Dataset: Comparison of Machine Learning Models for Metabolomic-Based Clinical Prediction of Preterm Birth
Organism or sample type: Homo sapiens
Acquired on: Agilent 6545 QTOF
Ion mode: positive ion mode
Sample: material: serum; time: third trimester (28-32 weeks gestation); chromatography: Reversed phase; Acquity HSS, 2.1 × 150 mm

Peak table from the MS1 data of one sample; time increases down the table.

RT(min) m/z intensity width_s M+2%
10.34 259.631 6.6e2 4 -
10.35 541.845 2.6e3 13 -
10.35 480.307 2.3e3 4 -
10.35 621.416 1.4e3 4 -
10.35 658.417 1.3e3 13 -
10.35 539.367 1.0e3 11 -
10.35 502.289 8.7e2 3 -
10.36 333.166 7.7e2 4 -
10.36 178.088 1.2e3 3 -
10.37 224.093 7.2e2 4 -
10.37 591.406 3.6e3 9 -
10.37 438.296 1.3e3 4 -
10.37 354.262 1.3e3 4 -
10.37 416.164 8.8e2 4 -
10.37 658.919 8.0e2 13 -
10.38 194.593 4.5e3 4 -
10.38 577.391 2.3e3 2 -
10.38 399.174 1.2e3 4 -
10.38 393.156 7.8e2 3 -
10.39 249.184 2.1e3 4 -
10.39 335.181 9.8e2 4 -
10.39 517.355 9.8e2 13 -
10.39 295.138 6.8e2 4 -
10.39 367.244 6.5e2 4 -
10.40 533.364 4.5e3 3 -
10.40 519.833 2.5e3 14 -
10.41 513.340 3.5e3 3 -
10.41 569.299 2.6e3 3 -
10.41 575.315 1.9e3 3 -
10.41 294.139 1.2e3 3 -
10.41 528.408 7.7e2 4 -
10.41 365.134 7.6e2 4 -
10.41 140.951 6.7e2 79 -
10.41 587.271 1.1e3 3 39
10.41 285.203 8.7e2 4 -
10.42 636.404 1.9e3 13 -
10.42 263.197 1.0e3 6 -
10.42 513.244 7.8e2 4 -
10.42 584.263 6.4e2 3 -
10.42 484.383 1.1e3 4 -
10.42 341.207 9.0e2 7 -
10.43 402.759 1.2e3 12 -
10.43 247.226 8.4e2 4 -
10.43 633.926 6.3e2 15 -
10.43 781.526 3.0e3 10 -
10.43 516.853 1.8e3 14 -
10.43 440.357 9.3e2 4 -
10.44 402.258 2.9e3 13 -
10.44 336.309 1.8e3 3 -
10.44 636.906 1.1e3 14 -
10.44 290.639 7.3e2 5 -
10.44 292.284 7.2e2 4 -
10.45 308.278 7.8e2 4 -
10.45 291.251 6.0e2 4 -
10.46 289.641 1.7e3 5 -
10.46 533.148 1.2e3 3 -
10.46 451.228 1.0e3 4 -
10.46 104.106 1.0e3 5 -
10.46 508.339 7.9e2 14 -
10.46 396.330 7.0e2 4 -
10.46 380.335 6.7e2 4 -
10.47 352.304 6.9e2 5 -
10.47 545.379 1.5e3 3 -
10.47 546.342 6.7e2 4 -
10.48 327.249 1.5e3 5 -
10.49 503.258 1.9e3 3 -
10.49 57.069 1.9e3 4 -
10.49 480.343 1.1e3 6 -
10.49 418.740 1.1e3 3 -
10.49 361.131 9.6e2 4 -
10.49 165.054 6.3e2 4 -
10.49 353.229 6.3e2 4 -
10.49 482.359 1.6e3 5 -
10.49 497.241 1.4e3 3 -
10.49 367.148 1.4e3 4 -
10.49 300.089 1.1e3 4 -
10.49 441.283 1.1e3 3 -
10.49 178.581 1.1e3 5 -
10.49 175.111 8.7e2 3 -
10.49 387.209 7.8e2 3 -
10.49 515.213 7.3e2 3 -
10.50 315.134 4.2e3 5 8
10.50 277.179 3.3e3 4 -
10.50 199.093 3.0e3 4 -
10.50 203.106 3.0e3 3 -
10.50 249.124 2.7e3 4 -
10.50 318.062 1.1e3 4 -
10.50 258.111 8.9e2 4 -
10.50 259.063 1.3e3 4 -
10.50 296.152 9.4e2 3 -
10.54 494.840 1.9e3 13 -
10.54 614.893 1.4e3 14 -
10.55 547.380 1.9e3 8 -
10.55 611.913 8.5e2 13 -
10.55 486.326 7.4e2 11 -
10.56 614.391 2.3e3 13 -
10.57 737.500 3.7e3 10 -
10.57 345.202 8.0e2 4 -
10.57 321.239 7.1e2 4 -
10.57 380.244 9.5e2 9 -
10.58 738.504 1.2e3 10 -
10.59 415.302 7.7e2 5 -
10.60 315.228 6.7e2 5 -
10.61 475.806 2.5e3 13 -
10.62 472.827 1.6e3 13 -
10.63 592.879 1.9e3 12 -
10.63 589.900 1.1e3 12 -
10.63 355.223 6.7e2 6 -
10.63 361.233 6.3e2 4 -
10.63 399.198 1.4e3 4 -
10.63 317.208 1.2e3 4 -
10.63 927.620 6.2e2 11 -
10.64 373.233 8.4e2 4 -
10.64 236.164 4.9e3 3 -
10.64 592.378 2.9e3 13 -
10.64 590.402 7.2e2 13 -
10.65 421.231 3.0e3 3 -
10.65 178.580 2.9e3 4 -
10.65 199.093 1.7e3 4 -
10.65 399.249 1.3e3 3 -
10.65 161.096 9.0e2 4 -
10.66 262.143 2.1e3 3 -
10.67 464.312 1.7e3 5 -
10.69 142.976 9.8e2 40 -
10.69 283.223 1.4e3 6 -
10.70 570.365 3.5e3 12 -
10.70 311.197 1.5e3 8 -
10.71 568.389 7.7e2 12 -
10.72 693.474 2.9e3 9 -
10.73 687.438 7.0e2 13 -
10.74 332.138 6.9e2 4 -
10.74 571.368 6.8e2 12 -
10.75 453.793 2.4e3 11 -
10.75 567.887 1.1e3 13 -
10.75 373.233 8.5e2 3 -
10.75 503.353 7.0e2 7 -
10.76 570.867 2.2e3 12 -
10.76 371.275 8.2e2 15 -
10.76 354.262 1.2e3 4 -
10.77 331.187 3.9e3 4 -
10.77 883.594 1.0e3 9 -
10.78 450.814 1.3e3 13 -
10.79 335.124 1.4e3 4 -
10.79 545.366 6.0e2 5 -
10.79 281.171 1.4e3 6 -
10.80 567.349 3.2e3 5 -
10.80 367.186 1.1e3 6 -
10.80 665.927 7.9e2 11 -
10.81 546.375 8.8e2 14 -
10.82 548.352 3.8e3 12 -
10.83 545.874 1.4e3 11 -
10.84 665.425 1.0e3 11 -
10.85 548.853 2.1e3 13 -
10.85 295.166 1.1e3 4 -
10.85 508.374 1.1e3 8 -
10.85 409.197 2.4e3 3 -
10.87 431.780 1.2e3 13 -
10.87 428.801 8.4e2 6 -
10.88 649.448 1.8e3 9 -
10.89 431.279 3.1e3 12 -
10.89 402.263 6.8e2 3 -
10.90 314.304 2.0e3 3 -
10.90 643.412 1.2e3 13 -
10.90 269.246 7.4e2 4 -
10.90 389.265 6.9e2 8 -
10.90 518.367 3.1e3 3 -
10.90 354.263 3.0e3 3 -
10.90 567.348 2.1e3 2 -
10.90 345.239 1.0e3 5 -
10.91 839.568 1.3e3 10 -
10.91 239.131 6.6e2 3 -
10.91 309.204 6.4e2 3 -
10.91 695.396 3.0e3 2 -
10.91 339.156 2.7e3 4 40
10.91 517.273 1.1e3 2 -
10.91 490.335 9.7e2 3 -
10.91 329.207 8.3e2 4 -
10.92 465.244 1.3e3 3 -
10.92 643.913 8.3e2 13 -
10.92 369.127 8.6e2 2 -
10.94 57.069 7.1e2 4 -
10.94 526.841 2.0e3 12 -
10.95 200.083 8.3e2 4 -
10.95 640.934 6.7e2 17 -
10.95 363.110 6.7e2 4 -
10.95 409.197 1.8e3 5 -
10.96 526.339 3.5e3 13 -
10.96 411.092 9.5e2 4 -
10.97 523.861 1.2e3 14 -
11.00 402.263 6.3e2 6 -
11.00 621.399 1.6e3 13 -
11.01 315.228 1.4e3 9 -
11.01 591.406 8.3e2 4 -
11.01 618.920 6.4e2 14 -
11.03 353.207 1.9e3 4 -
11.03 621.900 1.1e3 12 -
11.04 354.263 1.5e3 4 -
11.05 547.380 1.3e3 4 -
11.05 795.542 1.3e3 11 -
11.07 503.353 2.2e3 4 -
11.07 504.827 2.0e3 12 -
11.07 409.265 1.7e3 11 -
11.07 605.421 9.0e2 8 -
11.08 501.848 1.2e3 12 -
11.08 504.326 3.3e3 13 -
11.08 331.222 1.1e3 5 -
11.09 350.304 7.0e2 5 -
11.10 459.327 3.1e3 4 -
11.12 186.583 2.2e3 3 -
11.12 297.239 1.0e3 10 -
11.12 124.964 8.1e2 123 -
11.12 596.908 8.1e2 11 -
11.13 599.887 1.2e3 13 -
11.13 166.070 7.7e2 3 -
11.13 394.350 6.3e2 5 -
11.13 350.325 9.3e2 5 -
11.16 599.386 1.6e3 13 -
11.16 582.367 6.2e2 7 -
11.20 482.814 1.5e3 11 -
11.20 479.835 1.0e3 12 -
11.21 361.176 1.6e3 6 -
11.21 751.515 1.2e3 10 -
11.21 301.213 5.9e2 9 -
11.22 482.313 2.9e3 12 -
11.22 581.364 2.0e3 7 -
11.22 545.307 6.6e2 4 -
11.23 577.373 2.0e3 11 -
11.26 577.874 1.0e3 12 -
11.26 574.895 8.0e2 12 -
11.26 672.432 6.1e2 13 -
11.27 349.176 1.4e3 3 -
11.28 391.186 7.7e2 4 -
11.31 211.112 6.6e2 4 -
11.32 532.382 1.1e3 7 -
11.32 439.187 1.1e3 4 30
11.33 509.307 2.6e3 7 -
11.33 329.244 6.6e2 4 -
11.33 457.822 7.3e2 12 -
11.36 321.238 6.8e2 7 -
11.36 555.360 1.8e3 13 -
11.36 505.348 6.7e2 5 -
11.37 460.299 2.3e3 11 -
11.38 707.489 7.5e2 9 -
11.38 650.420 6.8e2 12 -
11.39 555.861 1.1e3 12 -
11.39 552.882 7.4e2 13 -
11.41 649.448 7.3e2 6 -
11.42 361.176 1.5e3 4 -
11.44 313.213 4.3e3 4 -
11.44 327.228 4.1e3 4 -
11.44 479.260 1.4e3 4 -
11.44 336.288 1.1e3 5 -
11.44 605.421 9.8e2 5 -
11.45 502.336 6.0e2 6 -
11.46 723.427 2.3e3 3 -
11.46 350.303 1.4e3 5 -
11.47 561.396 1.1e3 6 -
11.48 201.975 1.2e3 91 -
11.49 530.869 7.3e2 11 -
11.50 315.228 8.9e2 9 -
11.50 353.172 7.6e2 4 -
11.50 348.288 3.8e3 5 -
11.50 303.230 2.3e3 4 -
11.50 533.347 1.5e3 13 -
11.51 517.369 1.2e3 6 -
11.52 628.406 7.8e2 12 -
11.52 743.396 8.4e2 4 -
11.53 118.122 1.1e3 189 -
11.53 473.343 1.0e3 6 -
11.54 438.286 1.2e3 11 -
11.57 385.291 6.5e2 6 -
11.58 429.317 9.7e2 6 -
11.60 512.502 2.1e3 6 -
11.63 511.835 7.1e2 13 -
11.63 606.394 6.8e2 13 -
11.65 425.213 9.5e2 5 -
11.65 511.334 1.4e3 12 -
11.66 228.232 1.2e3 3 -
11.66 508.856 6.2e2 13 -
11.69 311.218 1.0e3 4 -
11.69 517.368 5.9e2 3 -
11.71 549.338 2.3e3 4 -
11.71 493.275 1.9e3 3 -
11.71 473.343 8.0e2 3 -
11.71 516.351 7.3e2 3 -
11.74 429.317 1.2e3 4 -
11.75 338.304 6.1e2 4 -
11.75 297.239 1.8e3 4 -
11.76 315.228 2.2e3 4 -
11.76 341.265 1.4e3 4 -
11.76 385.291 1.3e3 4 -
11.78 199.169 1.9e3 3 -
11.78 332.278 1.5e3 5 -
11.78 507.363 7.3e2 12 -
11.78 111.117 1.8e3 3 -
11.78 481.348 1.2e3 3 -
11.78 489.320 9.0e2 13 -
11.78 550.341 6.4e2 5 -
11.79 584.380 7.5e2 12 -
11.82 465.354 1.0e3 4 -
11.82 336.310 7.3e2 4 -
11.84 313.233 1.1e3 3 -
11.84 425.361 6.9e2 3 -
11.89 146.980 3.6e3 91 -
11.90 364.283 7.1e2 4 -
11.91 472.304 1.3e3 3 -
11.91 329.243 7.1e2 6 -
11.91 449.227 6.2e2 3 -
11.91 609.395 6.0e2 2 -
11.92 335.150 2.0e3 4 40
11.94 473.286 2.0e3 4 -
11.94 466.533 1.8e3 7 -
11.94 496.361 1.6e3 3 -
11.94 562.367 7.4e2 13 -
11.95 105.953 8.7e2 84 -
11.99 355.281 1.2e3 10 -
11.99 378.356 6.6e2 6 -
12.00 311.254 1.5e3 8 -
12.00 350.304 6.7e2 7 -
12.01 540.533 2.8e3 6 -
12.01 512.429 8.4e2 5 -
12.01 619.437 6.6e2 6 -
12.02 751.459 2.0e3 2 -
12.02 489.353 2.7e3 4 -
12.02 509.380 2.2e3 3 -
12.02 327.228 1.1e3 6 -
12.02 497.283 7.9e2 3 -
12.02 513.352 6.9e2 4 -
12.03 432.330 1.1e3 3 -
12.03 415.304 1.0e3 3 -
12.03 463.337 9.7e2 4 -
12.03 511.336 6.8e2 4 -
12.03 557.379 6.6e2 4 -
12.03 485.321 6.0e2 4 -
12.03 475.302 2.9e3 3 -
12.03 498.377 1.6e3 4 -
12.03 226.951 1.0e3 4 -
12.03 531.364 9.0e2 3 -
12.03 343.222 7.0e2 4 -
12.03 527.254 6.8e2 2 -
12.03 305.245 6.5e2 7 -
12.04 487.338 1.2e3 4 -
12.04 491.368 8.6e2 4 -
12.04 140.068 8.1e2 6 -
12.05 575.410 9.2e2 6 -
12.05 537.339 1.4e3 4 -
12.05 533.380 1.3e3 5 -
12.05 795.484 9.2e2 4 -
12.05 507.364 9.1e2 6 -
12.05 461.322 8.7e2 4 -
12.05 326.161 7.5e2 5 -
12.06 560.411 6.3e2 7 -
12.06 485.110 1.6e3 3 34
12.06 507.292 1.4e3 5 -
12.07 475.337 1.3e3 6 -
12.07 508.186 8.7e2 3 -
12.08 531.380 1.0e3 6 -
12.09 530.367 9.8e2 5 -
12.10 487.356 1.1e3 7 -
12.12 443.332 1.2e3 7 -
12.15 124.087 1.2e3 147 -
12.16 103.955 2.2e3 89 -
12.16 399.306 5.9e2 9 -
12.19 329.246 2.7e3 4 -
12.19 518.382 9.1e2 3 -
12.21 373.210 1.8e3 4 -
12.21 123.091 1.4e3 156 -
12.22 532.455 6.3e2 4 -
12.22 563.354 3.2e3 4 -
12.23 509.380 1.6e3 4 -
12.23 586.429 1.6e3 4 -
12.25 352.177 2.2e3 5 33
12.26 311.150 9.8e2 5 -
12.26 481.349 6.1e2 3 -
12.27 516.367 9.3e2 4 -
12.28 357.239 1.2e3 5 -
12.29 520.580 9.4e2 11 -
12.31 98.961 2.6e3 15 -
12.33 832.576 9.8e2 3 -
12.33 532.398 7.3e2 3 -
12.33 809.500 2.7e3 3 -
12.34 467.275 9.2e2 5 -
12.35 451.301 8.3e2 3 -
12.35 365.160 7.5e2 5 -
12.35 305.246 3.6e3 3 -
12.35 140.068 1.2e3 3 -
12.35 487.338 1.0e3 6 -
12.35 557.379 8.2e2 5 -
12.35 417.197 6.1e2 3 -
12.36 349.210 1.3e3 4 -
12.36 513.353 7.4e2 5 -
12.36 539.369 6.6e2 4 -
12.36 475.337 6.1e2 6 -
12.37 508.580 9.9e2 10 -
12.37 473.322 6.5e2 4 -
12.37 429.153 9.9e2 5 -
12.40 535.395 2.4e3 5 -
12.40 558.470 7.4e2 5 -
12.41 357.239 1.5e3 4 -
12.41 576.329 6.4e2 4 -
